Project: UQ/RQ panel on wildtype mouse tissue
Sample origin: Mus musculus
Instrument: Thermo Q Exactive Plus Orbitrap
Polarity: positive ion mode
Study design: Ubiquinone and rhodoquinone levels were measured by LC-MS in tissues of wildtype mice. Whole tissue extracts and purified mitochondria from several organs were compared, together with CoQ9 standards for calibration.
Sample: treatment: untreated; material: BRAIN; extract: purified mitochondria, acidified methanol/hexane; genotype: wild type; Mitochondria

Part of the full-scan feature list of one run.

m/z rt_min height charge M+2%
654.579 4.32 6.7e4 - -
866.659 4.32 6.3e4 1 -
630.497 4.32 6.2e4 - -
624.548 4.32 6.0e4 - -
842.650 4.32 5.7e4 - -
695.597 4.32 5.7e4 - -
845.617 4.32 5.7e4 - -
659.525 4.32 5.6e4 - -
909.678 4.32 5.4e4 - -
717.565 4.32 5.4e4 - -
908.687 4.32 5.2e4 - -
733.539 4.32 5.2e4 - -
856.671 4.32 5.2e4 - -
666.555 4.32 5.1e4 - -
888.642 4.32 5.1e4 1 -
629.492 4.32 5.1e4 - -
956.732 4.32 5.1e4 - -
819.594 4.32 5.0e4 - -
939.684 4.32 5.0e4 - -
895.681 4.32 4.8e4 - -
920.707 4.32 4.8e4 - -
912.710 4.32 4.7e4 1 -
680.580 4.32 4.6e4 - -
724.619 4.32 4.4e4 - -
989.701 4.32 4.4e4 - -
639.580 4.32 4.3e4 - -
938.704 4.32 4.3e4 - -
984.747 4.32 4.1e4 - -
910.167 4.32 3.7e4 1 -
983.734 4.32 3.3e4 - -
641.526 4.32 3.3e4 - -
718.525 4.32 3.3e4 - -
859.114 4.32 3.3e4 1 -
751.628 4.32 3.3e4 - -
699.582 4.32 3.2e4 - -
722.623 4.32 3.2e4 - -
980.744 4.32 3.1e4 - -
929.717 4.32 2.9e4 - -
875.149 4.32 2.9e4 - -
918.168 4.32 2.9e4 1 -
841.578 4.32 2.8e4 - -
625.566 4.32 2.8e4 - -
707.036 4.32 2.6e4 - -
611.529 4.32 2.5e4 - -
986.739 4.32 2.4e4 - -
693.585 4.32 2.3e4 - -
852.643 4.33 9.8e4 - -
868.674 4.33 7.8e4 - -
873.637 4.33 7.5e4 1 -
829.617 4.33 6.8e4 - -
670.531 4.33 6.8e4 - -
844.618 4.33 5.9e4 - -
704.516 4.33 5.8e4 - -
622.547 4.33 5.2e4 - -
917.691 4.33 5.2e4 - -
852.122 4.33 5.0e4 1 -
961.700 4.33 4.2e4 - -
618.479 4.33 3.9e4 - -
936.713 4.33 3.5e4 - -
906.710 4.33 3.3e4 - -
901.739 4.33 3.2e4 - -
940.184 4.33 2.7e4 - -
605.537 4.33 2.6e4 - -
679.576 4.33 2.5e4 - -
925.160 4.33 2.3e4 - -
737.557 4.35 7.6e4 - -
692.033 4.35 5.4e4 - -
872.638 4.35 5.3e4 - -
649.533 4.35 5.1e4 - -
651.561 4.35 4.7e4 - -
940.716 4.35 4.4e4 - -
692.558 4.35 3.8e4 - -
815.094 4.35 3.1e4 1 -
969.710 4.35 3.0e4 - -
896.157 4.35 3.0e4 - -
960.704 4.35 3.0e4 - -
973.736 4.35 2.8e4 - -
634.446 4.36 7.1e4 1 -
643.526 4.36 6.0e4 - -
847.626 4.36 5.9e4 - -
837.115 4.36 4.0e4 1 -
874.142 4.36 3.8e4 2 -
664.564 4.36 2.9e4 - -
831.118 4.36 2.7e4 - -
985.757 4.36 2.5e4 - -
717.546 4.37 8.0e4 1 -
721.055 4.37 6.5e4 - -
761.573 4.37 5.7e4 1 81
809.103 4.37 4.0e4 1 -
854.587 4.37 3.1e4 - -
766.529 4.38 6.3e4 - -
954.719 4.38 4.3e4 1 -
743.069 4.38 4.1e4 - -
703.544 4.38 4.1e4 - -
899.733 4.38 2.8e4 - -
638.572 4.39 1.0e5 - -
615.625 4.39 7.4e4 - -
896.703 4.39 6.8e4 - -
755.564 4.39 6.8e4 - -
615.493 4.39 5.8e4 - -
